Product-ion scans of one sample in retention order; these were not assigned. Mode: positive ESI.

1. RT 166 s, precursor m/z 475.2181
{"mzs": [229.138, 171.055, 70.032, 219.062, 230.141, 120.054, 129.077, 86.065, 183.129, 155.059, 217.117, 110.044, 127.061, 153.043, 320.151, 104.024, 143.094, 172.058, 84.050, 159.036],
 "intensities": [100.0, 45.0, 22.7, 19.3, 18.8, 16.4, 11.3, 11.2, 10.9, 9.2, 8.2, 8.0, 7.4, 7.1, 5.5, 5.5, 5.3, 5.1, 5.0, 4.5]}

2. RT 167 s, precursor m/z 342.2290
{"mzs": [229.138, 86.065, 70.032, 183.129, 230.141, 110.043, 120.054, 185.145, 129.077, 84.049, 132.077, 211.126],
 "intensities": [100.0, 37.5, 37.5, 22.5, 9.8, 9.8, 9.3, 9.0, 8.1, 6.8, 4.9, 4.3]}

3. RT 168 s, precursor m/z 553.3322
{"mzs": [229.138, 212.085, 325.176, 553.333, 309.135, 211.126, 440.245, 183.129, 230.142, 70.032, 184.088, 343.189, 326.164, 195.058, 167.060, 86.065, 267.120, 308.150, 239.124, 213.088, 230.097, 441.247, 120.054, 310.138, 307.166],
 "intensities": [100.0, 41.4, 19.5, 19.5, 17.4, 17.1, 16.9, 16.4, 13.9, 11.2, 10.6, 9.9, 8.2, 8.1, 7.9, 7.3, 7.0, 6.3, 6.0, 5.3, 5.2, 5.1, 4.5, 4.1, 4.1]}

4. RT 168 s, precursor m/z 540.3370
{"mzs": [427.249, 183.129, 211.126, 330.192, 428.252, 308.185, 70.032, 86.065, 126.029, 195.094, 233.134, 312.181, 212.129, 184.132, 331.195, 98.031, 540.336, 129.077, 326.196, 215.122, 429.254, 167.096],
 "intensities": [100.0, 59.6, 54.1, 32.9, 29.0, 16.0, 15.8, 13.4, 12.2, 8.8, 8.6, 8.1, 7.8, 7.8, 6.7, 6.7, 6.0, 5.4, 4.3, 4.3, 4.2, 4.2]}

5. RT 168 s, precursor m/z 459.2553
{"mzs": [263.125, 360.183, 169.112, 70.032, 264.129, 197.110, 361.186, 126.029, 98.031, 120.054, 195.094, 170.116],
 "intensities": [100.0, 61.0, 31.0, 21.2, 19.0, 16.9, 15.7, 10.0, 7.6, 5.1, 5.0, 4.1]}

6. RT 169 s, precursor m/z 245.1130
{"mzs": [154.051, 120.054, 172.091, 70.032, 153.043, 103.026, 217.116, 98.031, 245.112, 155.054, 126.053, 148.053],
 "intensities": [100.0, 55.5, 17.5, 16.1, 12.9, 9.9, 7.0, 6.5, 5.5, 5.2, 5.0, 4.3]}

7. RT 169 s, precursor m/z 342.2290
{"mzs": [86.066, 229.138, 70.032, 183.129, 185.145, 72.048, 110.043, 120.054, 84.050, 132.076, 129.077, 211.127, 183.092, 231.153, 230.140, 245.170, 213.141, 87.068, 197.109, 84.014, 156.055, 98.031, 235.102],
 "intensities": [100.0, 92.2, 57.2, 43.1, 37.6, 23.8, 23.0, 17.0, 11.6, 11.4, 10.2, 9.2, 8.9, 8.1, 7.8, 7.4, 6.7, 4.9, 4.5, 4.4, 4.4, 4.4, 4.4]}

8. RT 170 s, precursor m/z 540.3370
{"mzs": [427.250, 183.129, 211.127, 330.193, 428.253, 308.186, 70.032, 86.066, 126.029, 195.094, 233.134, 184.132, 212.130, 312.181, 98.031, 331.195, 120.055, 155.059, 540.337, 129.077, 326.198, 167.097, 429.255],
 "intensities": [100.0, 63.3, 54.5, 34.4, 29.2, 16.3, 15.3, 15.1, 12.6, 9.1, 9.0, 8.2, 8.2, 7.6, 7.2, 7.0, 6.4, 6.3, 6.2, 5.5, 4.6, 4.2, 4.1]}

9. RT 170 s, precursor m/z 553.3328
{"mzs": [229.138, 212.085, 183.129, 129.077, 211.126, 86.065, 120.054, 70.032, 309.134, 325.177, 155.058, 230.142, 553.332, 440.243, 231.082, 110.044, 184.088, 136.051, 167.061, 343.188, 326.162, 195.058, 226.103, 197.110, 169.112, 267.121, 127.061, 308.150],
 "intensities": [100.0, 42.4, 27.9, 25.9, 25.1, 22.0, 21.2, 20.3, 19.8, 19.0, 16.1, 15.9, 15.6, 15.4, 15.3, 13.8, 13.4, 13.0, 12.2, 11.6, 10.7, 10.3, 9.1, 9.0, 8.9, 8.4, 8.1, 7.0]}

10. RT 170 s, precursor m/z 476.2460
{"mzs": [155.059, 217.116, 120.054, 127.061, 320.150, 70.032, 223.091, 129.077, 245.114, 86.066, 377.176, 302.138, 110.043, 321.153, 274.142, 156.060, 218.120, 226.102, 183.129, 136.052, 157.075, 84.050, 201.103, 209.075, 171.056, 181.078, 115.060, 254.135],
 "intensities": [100.0, 95.4, 93.2, 76.1, 66.6, 49.3, 46.4, 37.6, 31.9, 31.8, 24.0, 18.6, 18.5, 16.8, 16.6, 16.0, 15.4, 14.0, 13.2, 12.4, 10.6, 10.6, 10.4, 10.1, 9.8, 9.4, 9.2, 9.1]}

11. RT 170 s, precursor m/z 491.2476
{"mzs": [120.054, 227.086, 199.089, 344.172, 229.102, 229.138, 217.116, 70.032, 136.051, 245.112, 183.093, 345.176, 247.113, 86.066, 228.089, 129.077, 491.246, 188.052, 249.084, 200.093, 374.163, 159.070, 110.044, 183.129, 221.086, 326.161, 230.141, 233.113],
 "intensities": [100.0, 99.9, 97.8, 91.7, 69.9, 59.4, 48.8, 48.7, 44.6, 44.2, 31.2, 21.8, 21.1, 20.9, 18.6, 17.9, 16.9, 15.2, 14.5, 14.5, 14.5, 13.9, 13.6, 13.6, 13.0, 12.7, 11.2, 11.2]}

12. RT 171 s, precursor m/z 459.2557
{"mzs": [263.125, 360.183, 169.112, 70.032, 264.128, 197.110, 361.186, 126.029, 98.031, 195.094],
 "intensities": [100.0, 56.3, 30.5, 27.0, 20.4, 15.8, 15.1, 10.2, 9.1, 4.6]}

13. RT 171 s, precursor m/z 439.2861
{"mzs": [229.139, 326.197, 183.129, 70.032, 230.142, 327.200, 211.126, 86.065, 126.029, 98.031, 120.054, 195.094],
 "intensities": [100.0, 60.4, 19.9, 18.5, 15.3, 13.0, 11.9, 11.5, 9.1, 7.4, 6.3, 4.1]}

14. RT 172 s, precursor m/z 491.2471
{"mzs": [120.054, 227.086, 199.089, 344.173, 70.032, 229.102, 136.051, 233.113, 245.112, 217.117, 183.129, 86.066, 183.093, 261.109, 281.137, 378.193, 129.077, 211.126, 229.139, 345.176, 247.114, 228.089, 200.092, 110.043, 491.249, 188.052, 374.163, 230.106],
 "intensities": [100.0, 80.9, 79.6, 74.5, 57.1, 56.5, 54.2, 46.8, 41.4, 38.3, 32.8, 31.2, 26.5, 24.6, 21.9, 21.9, 20.9, 18.9, 18.2, 16.9, 16.7, 12.9, 12.8, 12.7, 12.1, 10.7, 10.5, 10.1]}

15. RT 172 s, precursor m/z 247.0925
{"mzs": [154.051, 120.054, 159.069, 146.037, 132.056, 172.091, 188.051, 98.031, 130.039, 70.032, 153.043, 103.026, 170.039, 118.038, 144.056, 142.041, 245.114, 143.049, 86.066, 155.054, 121.057, 217.117, 160.053, 137.047, 115.027],
 "intensities": [100.0, 80.6, 43.9, 31.8, 21.7, 20.0, 19.7, 17.8, 17.6, 15.9, 15.1, 13.4, 13.0, 11.7, 10.6, 8.8, 7.5, 6.9, 6.5, 6.0, 5.9, 5.5, 4.7, 4.7, 4.4]}

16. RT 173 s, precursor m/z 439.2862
{"mzs": [229.138, 326.197, 183.129, 70.032, 230.142, 327.200, 211.126, 86.065, 98.031, 126.029, 120.054, 195.094],
 "intensities": [100.0, 60.4, 20.4, 17.9, 15.7, 13.2, 11.9, 10.8, 8.4, 8.0, 5.9, 4.5]}

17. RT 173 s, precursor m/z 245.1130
{"mzs": [154.051, 120.054, 98.031, 172.091, 70.032, 153.043, 103.025, 245.113, 159.069, 155.054, 217.116, 121.058],
 "intensities": [100.0, 83.3, 20.4, 15.4, 15.4, 13.1, 11.1, 6.4, 5.7, 5.6, 5.5, 4.6]}

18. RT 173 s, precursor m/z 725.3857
{"mzs": [286.164, 212.086, 497.269, 183.129, 245.113, 211.127, 498.272, 287.166, 422.234, 244.114, 309.145, 184.088, 201.105, 70.032, 400.212, 394.238, 120.055, 213.087, 427.250, 86.065, 167.061, 129.077, 229.139, 195.057, 377.210, 189.104, 725.386, 246.117],
 "intensities": [100.0, 65.5, 60.3, 29.2, 29.2, 26.7, 19.0, 16.8, 14.7, 14.5, 12.7, 11.1, 10.7, 9.3, 8.5, 7.8, 7.8, 7.5, 7.5, 7.3, 7.2, 6.9, 6.7, 6.5, 6.0, 6.0, 5.7, 5.2]}

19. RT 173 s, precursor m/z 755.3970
{"mzs": [229.139, 212.086, 440.245, 441.248, 184.088, 230.142, 86.065, 244.114, 167.061, 213.088, 343.188, 316.140, 183.129, 527.243, 755.399, 226.103, 70.032, 427.250, 195.058, 325.177, 211.126, 309.138, 155.059, 413.198, 129.077, 120.055, 423.219, 326.162],
 "intensities": [100.0, 67.7, 58.8, 19.1, 13.6, 12.9, 10.2, 8.7, 8.4, 8.3, 8.2, 7.3, 7.3, 6.8, 6.6, 6.4, 6.4, 6.1, 5.8, 5.5, 5.2, 5.2, 5.1, 5.0, 4.9, 4.7, 4.6, 4.3]}

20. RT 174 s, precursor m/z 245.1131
{"mzs": [154.051, 120.054, 98.031, 70.032, 172.091, 153.043, 103.026, 245.113, 155.054, 217.116, 121.057, 86.065, 111.999, 137.047],
 "intensities": [100.0, 89.3, 23.1, 18.1, 15.5, 15.3, 12.7, 6.6, 6.2, 6.1, 5.5, 4.7, 4.5, 4.2]}

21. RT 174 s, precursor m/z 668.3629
{"mzs": [229.139, 212.086, 440.245, 230.142, 184.088, 441.248, 201.105, 167.060, 343.189, 309.136, 195.058, 213.088, 326.161, 70.032, 423.218],
 "intensities": [100.0, 55.5, 35.4, 13.5, 12.3, 10.5, 9.7, 8.2, 7.7, 7.2, 7.2, 6.5, 6.1, 5.8, 4.3]}

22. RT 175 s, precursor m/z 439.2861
{"mzs": [229.139, 326.197, 183.129, 70.032, 230.142, 211.126, 86.066, 327.200, 120.054, 98.031, 126.029, 129.077, 195.094],
 "intensities": [100.0, 57.6, 27.6, 21.6, 15.6, 15.1, 14.6, 11.7, 9.2, 8.6, 8.5, 4.5, 4.4]}

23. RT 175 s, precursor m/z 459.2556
{"mzs": [263.125, 360.183, 169.112, 70.032, 264.129, 197.109, 361.186, 120.054, 126.029, 98.031, 86.066, 129.077, 195.095, 110.043, 170.116],
 "intensities": [100.0, 57.9, 34.2, 24.0, 19.9, 18.1, 15.9, 11.1, 9.7, 9.0, 7.8, 6.6, 5.4, 5.1, 4.1]}

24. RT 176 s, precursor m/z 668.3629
{"mzs": [229.139, 212.086, 440.245, 230.141, 184.088, 201.105, 167.060, 441.248, 309.136, 70.032, 343.189, 195.058, 326.161, 213.088, 183.129, 244.115],
 "intensities": [100.0, 52.9, 29.1, 13.3, 12.6, 10.7, 9.1, 8.8, 7.4, 7.3, 7.0, 6.8, 6.6, 6.2, 4.7, 4.6]}

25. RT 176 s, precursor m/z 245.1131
{"mzs": [154.051, 120.054, 98.031, 172.091, 70.032, 103.025, 153.044, 86.065, 245.114, 155.054, 217.116, 121.057, 137.045],
 "intensities": [100.0, 91.4, 26.6, 17.4, 15.4, 13.2, 13.0, 11.7, 7.5, 6.4, 6.1, 5.1, 4.9]}

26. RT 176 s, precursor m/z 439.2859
{"mzs": [229.139, 183.129, 326.197, 211.126, 70.032, 86.065, 230.142, 327.200, 120.054, 184.133, 126.029, 98.030, 212.130, 129.077, 116.044, 110.044],
 "intensities": [100.0, 62.0, 51.7, 42.8, 24.5, 18.3, 14.6, 11.9, 11.3, 9.2, 9.1, 7.1, 6.3, 5.9, 5.0, 4.3]}

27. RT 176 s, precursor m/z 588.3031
{"mzs": [344.172, 227.087, 263.125, 360.183, 199.090, 217.116, 229.102, 70.032, 245.112, 120.054, 129.077, 345.176, 86.065, 279.121, 247.114, 361.187, 201.105, 183.129, 155.059, 110.043, 211.126, 229.138, 585.312, 228.090, 491.245, 183.094, 169.112, 136.051],
 "intensities": [100.0, 67.1, 49.3, 48.4, 45.7, 42.4, 32.3, 27.8, 24.8, 23.8, 18.8, 18.7, 18.2, 15.0, 13.6, 12.8, 12.3, 12.1, 12.0, 11.9, 11.8, 11.3, 10.1, 9.7, 9.7, 9.5, 9.0, 9.0]}

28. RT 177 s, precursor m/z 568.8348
{"mzs": [230.097, 156.054, 566.271, 159.070, 468.241, 226.103, 110.044, 326.198, 567.274, 213.070, 339.194, 231.100, 229.138, 342.147, 129.077, 70.032, 86.065, 325.120, 133.036, 469.245, 183.129, 157.057, 197.110, 120.054, 327.200, 243.122, 198.106, 211.127],
 "intensities": [100.0, 75.0, 40.2, 34.4, 24.5, 23.6, 23.3, 18.3, 16.7, 15.0, 14.9, 14.3, 12.6, 12.0, 11.8, 9.8, 8.0, 7.6, 7.0, 6.6, 6.3, 6.3, 6.2, 5.8, 4.7, 4.7, 4.6, 4.1]}

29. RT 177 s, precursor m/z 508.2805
{"mzs": [244.150, 136.051, 337.214, 217.117, 229.138, 365.210, 155.059, 183.130, 120.054, 233.113, 70.032, 261.109, 326.197, 252.120, 245.113, 147.089, 129.077, 338.217, 226.139, 245.154, 240.155, 366.213, 218.120, 304.680, 484.288, 86.065, 426.745, 137.054],
 "intensities": [100.0, 97.5, 83.1, 79.1, 66.5, 51.9, 47.5, 44.8, 38.0, 35.1, 34.3, 33.3, 31.1, 30.7, 30.0, 22.7, 20.9, 19.5, 18.1, 17.1, 15.0, 14.3, 13.8, 12.6, 11.3, 10.6, 10.4, 10.1]}

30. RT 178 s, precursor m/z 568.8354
{"mzs": [230.097, 156.054, 326.197, 566.271, 159.070, 468.242, 226.103, 229.138, 110.044, 339.193, 129.077, 213.070, 567.274, 231.099, 70.032, 86.066, 342.147, 183.129, 327.200, 120.054, 197.110, 133.036, 469.244, 325.120, 215.122, 243.120, 136.051, 198.107],
 "intensities": [100.0, 64.7, 34.6, 32.3, 28.8, 25.4, 25.0, 24.7, 19.7, 16.8, 14.7, 14.2, 13.2, 13.2, 12.7, 10.2, 9.2, 8.8, 7.9, 7.8, 7.6, 7.4, 7.2, 6.7, 6.5, 6.2, 5.9, 5.7]}

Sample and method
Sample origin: Paenibacillus
Instrument: impact HD
Material: bacterial culture extract
Treatment: coffee extract
Time: 48 h
Medium: Nutrient Broth
Data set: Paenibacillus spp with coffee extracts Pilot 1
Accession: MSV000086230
